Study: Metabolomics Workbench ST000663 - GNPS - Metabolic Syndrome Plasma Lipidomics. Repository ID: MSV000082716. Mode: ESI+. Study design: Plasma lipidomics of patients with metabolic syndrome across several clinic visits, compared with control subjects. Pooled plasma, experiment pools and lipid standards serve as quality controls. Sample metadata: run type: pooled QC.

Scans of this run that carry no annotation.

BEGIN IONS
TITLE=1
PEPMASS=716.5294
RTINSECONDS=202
184.072 408
227.125 58
397.224 286
415.235 117
511.390 43
511.413 216
663.205 99
681.473 150
681.507 999
699.544 101
716.536 604
END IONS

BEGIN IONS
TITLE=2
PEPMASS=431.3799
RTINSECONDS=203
109.099 30
193.158 120
196.954 122
222.935 43
244.186 226
257.015 139
283.053 97
326.982 209
343.032 481
371.220 222
431.385 999
END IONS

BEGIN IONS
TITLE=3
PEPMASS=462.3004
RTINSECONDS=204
119.085 30
131.086 69
135.083 49
193.098 46
195.116 61
207.102 136
208.125 34
209.119 68
212.074 23
222.136 27
235.147 62
237.164 999
341.014 51
429.082 25
445.129 25
445.270 200
462.296 76
END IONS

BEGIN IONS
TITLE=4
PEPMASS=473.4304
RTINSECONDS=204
59.066 80
88.080 55
88.113 901
349.229 73
353.228 73
385.172 38
411.293 119
413.245 198
413.269 999
473.424 375
END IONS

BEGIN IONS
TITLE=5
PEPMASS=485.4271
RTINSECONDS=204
88.112 61
100.106 65
100.114 218
119.087 642
130.934 225
172.943 86
172.981 860
214.984 384
214.998 192
233.036 999
259.022 211
285.169 331
299.065 226
321.013 117
324.231 982
338.958 723
339.026 241
350.129 245
383.006 427
399.000 261
432.228 680
432.259 136
468.220 566
468.389 425
483.787 575
END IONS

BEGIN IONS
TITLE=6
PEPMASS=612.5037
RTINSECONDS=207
133.086 76
221.085 57
268.995 99
281.049 55
297.086 57
326.967 89
355.075 166
356.071 78
357.070 202
369.211 42
373.078 64
390.985 98
403.028 55
415.038 45
416.178 45
417.034 56
457.008 141
461.325 83
475.008 48
487.060 260
499.092 55
505.079 93
508.127 37
508.193 37
517.153 37
552.114 58
595.485 375
612.500 999
END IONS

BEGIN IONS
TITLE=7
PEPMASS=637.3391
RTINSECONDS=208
133.084 13
165.033 20
241.060 19
265.182 14
353.188 133
384.954 17
385.951 35
394.900 13
403.965 15
446.965 16
447.964 84
451.997 19
454.834 19
463.001 44
463.999 104
465.987 24
482.002 15
516.941 65
525.204 57
526.013 144
541.040 50
542.050 56
544.033 15
581.280 183
602.069 62
620.102 20
628.966 44
637.337 999
END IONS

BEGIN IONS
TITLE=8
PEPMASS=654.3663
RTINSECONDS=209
353.187 53
525.217 22
581.271 132
637.337 999
654.366 147
END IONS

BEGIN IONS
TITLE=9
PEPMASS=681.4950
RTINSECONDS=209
89.062 53
133.086 36
185.076 34
191.114 58
413.258 34
577.151 61
603.234 21
604.229 62
604.259 104
672.969 131
681.491 999
END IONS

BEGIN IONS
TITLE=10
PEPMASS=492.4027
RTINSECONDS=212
60.082 43
102.128 999
251.048 95
307.105 149
363.172 454
419.228 244
475.273 34
475.295 446
492.397 447
END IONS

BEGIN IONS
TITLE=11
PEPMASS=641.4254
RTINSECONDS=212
219.173 999
219.198 53
250.176 131
413.263 36
413.281 48
535.205 110
590.165 86
606.182 146
624.117 118
624.391 89
641.416 416
END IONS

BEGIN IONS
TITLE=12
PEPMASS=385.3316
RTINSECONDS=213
59.063 123
59.070 19
101.059 51
110.104 53
125.079 57
241.196 105
273.084 56
280.893 85
280.986 85
385.331 999
END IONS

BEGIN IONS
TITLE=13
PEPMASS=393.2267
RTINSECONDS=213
57.074 20
65.039 21
71.088 52
113.131 38
114.137 38
122.029 39
149.024 999
150.027 976
151.029 486
167.036 143
168.038 101
169.036 67
272.934 44
280.172 44
281.175 30
332.998 48
END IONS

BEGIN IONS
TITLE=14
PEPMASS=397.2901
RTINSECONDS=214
71.100 107
119.089 46
149.022 851
150.024 710
155.033 999
173.043 651
189.164 174
234.964 130
256.964 305
285.159 214
285.172 428
294.951 73
303.183 331
323.229 911
337.241 504
380.213 247
END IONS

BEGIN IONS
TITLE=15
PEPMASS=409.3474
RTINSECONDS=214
71.088 32
113.134 40
149.023 999
150.026 449
167.034 131
168.039 58
262.151 45
279.163 62
280.160 67
391.285 31
392.287 637
409.350 138
END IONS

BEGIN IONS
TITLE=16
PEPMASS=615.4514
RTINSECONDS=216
89.058 16
133.084 104
177.107 30
221.140 34
267.001 18
282.059 19
356.073 43
356.096 21
413.274 69
416.040 46
431.046 12
432.057 35
450.967 12
481.214 25
490.067 38
495.214 75
508.066 38
555.135 53
555.239 183
555.265 97
564.047 13
564.087 81
580.104 71
580.128 41
597.270 41
606.939 118
606.965 28
615.448 999
END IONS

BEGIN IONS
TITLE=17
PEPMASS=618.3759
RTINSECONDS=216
57.076 9
88.114 236
119.087 16
149.024 36
184.073 23
228.265 44
391.283 17
466.226 9
531.276 43
558.297 30
566.176 20
601.414 41
618.379 999
END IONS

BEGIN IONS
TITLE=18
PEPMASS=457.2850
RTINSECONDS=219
155.039 23
173.042 259
232.966 24
256.962 59
274.985 35
276.941 75
285.164 143
294.946 63
317.007 38
323.227 583
341.235 312
397.008 32
397.258 76
397.292 999
397.314 121
415.294 387
416.273 43
457.280 761
END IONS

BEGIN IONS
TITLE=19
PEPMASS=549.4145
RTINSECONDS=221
89.060 85
119.085 72
120.092 71
133.085 30
133.098 28
177.112 58
204.979 34
221.138 41
222.991 32
317.109 133
323.230 23
335.113 128
335.126 45
353.122 30
377.139 48
385.365 23
414.764 53
489.252 360
507.240 27
507.262 149
507.296 44
532.272 190
532.402 82
540.897 163
540.928 32
547.332 35
547.647 21
549.420 999
END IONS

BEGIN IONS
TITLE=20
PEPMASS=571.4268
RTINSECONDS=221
89.065 69
133.082 46
177.108 256
309.202 105
372.240 38
413.265 486
511.209 90
553.424 94
562.922 535
571.425 999
END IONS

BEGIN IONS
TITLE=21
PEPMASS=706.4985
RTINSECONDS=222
149.023 112
184.076 286
275.208 34
355.064 29
356.078 19
357.064 19
357.095 39
373.096 90
391.289 160
392.282 36
431.075 32
446.105 22
476.998 22
508.185 61
508.254 35
538.219 12
581.082 112
584.256 37
594.163 38
644.264 13
646.150 39
689.211 54
689.537 54
706.503 999
END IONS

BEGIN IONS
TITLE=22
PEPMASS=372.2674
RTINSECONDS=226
59.063 37
60.067 57
119.085 219
220.120 145
235.148 999
243.057 25
249.161 26
268.257 106
275.259 54
355.112 828
355.224 138
355.316 61
356.070 92
372.268 803
END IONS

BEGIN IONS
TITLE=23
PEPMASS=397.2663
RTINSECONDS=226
149.022 252
150.025 59
150.034 35
155.031 216
173.039 389
256.968 93
285.166 98
323.226 999
337.244 318
341.234 391
380.215 113
397.266 452
END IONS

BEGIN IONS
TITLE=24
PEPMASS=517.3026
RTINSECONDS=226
323.224 829
337.234 60
341.234 320
359.246 34
397.260 149
415.268 54
455.217 21
457.241 53
457.285 999
461.177 21
475.299 104
END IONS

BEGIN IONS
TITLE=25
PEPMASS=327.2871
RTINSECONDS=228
72.047 104
77.039 121
77.043 54
95.087 90
119.083 33
137.025 144
146.920 74
152.061 319
152.075 76
153.071 266
168.057 298
215.014 225
215.025 225
215.065 45
228.095 185
229.115 46
233.038 164
250.999 243
251.043 340
309.285 324
310.178 162
327.292 999
END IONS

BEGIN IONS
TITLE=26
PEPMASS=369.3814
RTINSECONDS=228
192.953 41
221.083 35
233.038 36
266.981 109
324.324 999
324.352 21
327.083 71
334.211 118
351.247 22
369.383 936
END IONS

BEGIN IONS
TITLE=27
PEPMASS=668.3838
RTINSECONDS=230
119.092 53
237.162 145
353.198 117
355.062 46
415.213 50
595.278 79
595.297 125
651.307 145
651.344 999
651.394 165
END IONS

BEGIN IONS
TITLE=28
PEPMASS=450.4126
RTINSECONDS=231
59.063 999
60.065 132
89.059 51
149.026 51
151.099 143
193.010 31
207.033 64
209.049 43
223.066 87
225.044 34
266.997 73
267.031 49
268.982 44
268.998 64
281.051 155
283.028 45
299.064 36
329.315 33
341.019 47
341.053 422
343.074 77
347.317 646
415.217 30
433.162 68
433.328 65
433.375 37
433.392 87
450.411 355
END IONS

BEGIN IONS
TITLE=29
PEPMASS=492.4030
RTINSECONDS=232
60.083 22
102.129 999
251.048 66
307.110 109
325.218 24
363.171 245
419.236 151
475.296 302
492.406 305
END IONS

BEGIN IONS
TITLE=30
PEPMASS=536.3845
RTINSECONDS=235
83.087 27
142.026 557
147.065 13
221.080 14
255.212 28
256.960 23
281.051 126
299.062 33
326.971 26
341.018 15
395.362 35
399.038 22
415.031 40
415.934 22
415.973 13
432.027 15
476.272 16
503.108 38
519.136 44
536.386 999
END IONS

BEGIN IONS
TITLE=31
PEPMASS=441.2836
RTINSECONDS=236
105.067 41
133.065 93
134.067 34
135.080 470
165.036 110
172.945 154
179.052 27
214.954 158
214.984 40
216.934 50
259.941 43
277.163 250
295.173 999
300.001 47
319.015 24
320.940 40
320.984 101
381.014 53
381.147 66
383.306 53
END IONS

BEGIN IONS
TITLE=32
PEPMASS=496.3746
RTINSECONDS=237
85.026 22
89.061 30
104.109 51
133.088 111
133.096 18
155.008 20
177.111 21
184.073 256
283.171 102
283.186 91
322.346 28
323.351 43
355.358 45
414.255 32
414.279 113
453.328 160
453.340 143
461.366 17
478.325 58
478.359 389
496.374 999
END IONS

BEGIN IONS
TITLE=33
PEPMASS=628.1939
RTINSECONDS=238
73.049 27
149.045 20
207.033 52
223.064 285
225.043 28
241.074 31
266.999 178
268.979 29
281.052 205
285.010 67
297.083 94
299.062 40
341.019 189
355.071 999
359.028 39
371.102 972
389.110 25
429.089 183
445.120 294
593.155 80
611.168 47
628.193 429
END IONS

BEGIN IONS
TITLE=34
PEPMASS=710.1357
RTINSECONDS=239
75.028 24
100.117 33
135.063 293
197.077 128
215.089 60
386.934 29
397.256 22
462.996 140
463.031 24
520.982 52
525.011 82
525.039 25
537.018 999
555.017 75
587.042 27
599.037 523
615.060 319
633.080 46
650.114 114
675.088 114
675.122 24
693.100 43
710.138 331
END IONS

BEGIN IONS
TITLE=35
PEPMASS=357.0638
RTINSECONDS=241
130.892 38
148.897 163
176.956 356
252.975 107
268.993 330
269.002 55
357.069 999
END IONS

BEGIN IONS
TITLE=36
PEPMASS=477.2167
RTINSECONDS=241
83.047 66
117.011 35
135.019 28
147.025 82
149.015 29
159.021 30
165.032 191
183.040 337
229.001 658
234.889 73
271.045 79
310.920 56
379.103 113
393.757 32
435.169 999
435.202 50
477.218 505
END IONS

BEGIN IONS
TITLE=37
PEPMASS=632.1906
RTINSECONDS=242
149.062 64
223.061 90
224.065 96
225.061 201
226.057 92
266.998 107
268.989 94
283.050 143
299.078 99
301.077 145
343.022 157
355.065 77
356.069 160
357.067 694
358.067 152
359.065 499
372.100 296
373.097 621
374.091 199
374.107 123
375.092 297
431.083 121
433.085 73
447.121 231
449.115 233
597.152 143
615.149 130
632.188 999
END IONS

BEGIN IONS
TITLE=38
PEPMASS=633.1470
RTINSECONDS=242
269.992 10
356.077 47
357.069 105
358.071 234
359.057 88
359.077 35
360.058 70
373.097 107
374.099 36
375.094 138
376.104 72
633.150 999
END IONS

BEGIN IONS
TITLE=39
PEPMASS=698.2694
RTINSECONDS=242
88.111 170
184.073 85
383.175 31
457.145 135
698.272 999
END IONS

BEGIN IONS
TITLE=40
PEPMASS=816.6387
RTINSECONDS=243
89.061 27
177.114 19
184.073 102
185.081 16
397.290 48
398.297 26
415.298 15
426.361 50
557.203 17
557.498 23
780.561 87
782.547 27
798.551 57
798.589 41
799.613 150
816.638 999
END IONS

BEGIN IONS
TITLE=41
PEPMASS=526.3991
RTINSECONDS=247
89.058 19
104.106 13
133.088 41
136.064 61
142.026 478
177.114 10
327.198 145
406.038 26
413.255 25
415.049 15
509.150 10
509.243 28
509.407 39
526.402 999
END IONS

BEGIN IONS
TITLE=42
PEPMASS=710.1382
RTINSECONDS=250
75.028 23
135.062 369
184.076 36
197.078 186
215.088 79
402.963 48
462.988 82
508.990 29
520.966 22
525.007 112
525.038 58
537.018 999
555.027 97
555.047 78
587.015 23
587.034 34
599.036 545
615.069 400
650.123 24
666.413 24
675.100 312
675.135 49
693.091 71
693.117 108
701.506 33
710.142 678
END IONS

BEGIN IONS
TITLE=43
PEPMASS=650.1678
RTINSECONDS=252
75.027 69
135.062 644
136.072 47
184.074 54
197.077 187
326.960 501
387.002 26
388.971 303
388.991 125
403.036 107
451.011 28
464.983 29
476.975 58
477.006 175
477.047 999
539.006 155
539.061 752
555.106 118
615.117 66
615.141 149
633.138 176
633.169 235
650.160 604
END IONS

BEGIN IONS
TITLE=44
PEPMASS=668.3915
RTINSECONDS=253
119.084 550
133.063 125
235.143 95
237.163 543
238.768 72
279.121 78
281.125 104
397.209 124
415.043 95
415.220 316
531.276 179
556.034 37
651.327 79
651.364 999
668.399 431
END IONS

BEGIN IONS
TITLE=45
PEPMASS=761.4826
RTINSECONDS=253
179.106 42
184.074 34
203.140 23
219.174 935
688.399 31
744.455 91
761.482 999
END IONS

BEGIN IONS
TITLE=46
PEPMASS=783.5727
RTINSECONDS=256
184.073 65
185.071 33
393.296 999
393.651 27
413.266 469
723.217 21
723.490 21
783.567 914
END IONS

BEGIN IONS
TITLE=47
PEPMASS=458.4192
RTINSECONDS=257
88.076 36
88.113 689
155.031 62
156.034 77
173.042 149
174.049 34
285.160 51
285.173 36
286.169 180
304.184 60
311.306 51
315.172 51
324.239 41
378.040 33
397.289 120
398.031 23
398.297 999
416.309 366
440.233 36
441.203 120
441.301 60
441.319 30
458.421 230
END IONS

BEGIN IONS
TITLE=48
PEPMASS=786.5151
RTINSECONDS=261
59.064 63
149.022 15
184.073 188
305.154 10
335.260 15
337.278 10
355.069 19
361.210 8
379.207 10
395.308 6
396.277 15
396.289 11
429.097 12
519.137 6
543.500 10
654.525 86
661.109 14
673.077 15
682.380 7
706.560 11
726.388 11
751.255 19
751.267 8
752.476 8
752.504 51
786.515 999
END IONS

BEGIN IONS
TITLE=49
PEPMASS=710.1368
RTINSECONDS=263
135.062 431
147.049 21
184.074 38
197.078 371
215.093 113
402.975 34
446.985 41
462.997 166
463.010 62
464.983 81
481.024 85
525.014 343
526.998 55
537.020 582
587.049 47
599.035 999
603.036 36
615.061 527
661.042 149
675.099 433
675.127 66
693.113 467
710.135 962
END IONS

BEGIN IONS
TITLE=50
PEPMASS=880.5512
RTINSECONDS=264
184.074 252
222.085 12
282.105 7
391.283 11
410.195 8
425.215 11
480.224 18
482.212 9
490.392 39
510.248 6
522.291 9
564.325 13
575.312 7
576.322 19
576.353 16
577.353 9
582.351 13
594.342 17
605.374 10
622.328 10
724.436 33
735.467 160
735.503 11
818.315 12
880.546 999
END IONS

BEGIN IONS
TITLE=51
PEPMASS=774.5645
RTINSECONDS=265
184.073 298
197.077 39
527.020 20
601.034 32
663.046 128
679.079 31
739.114 28
756.549 974
757.125 62
774.558 999
END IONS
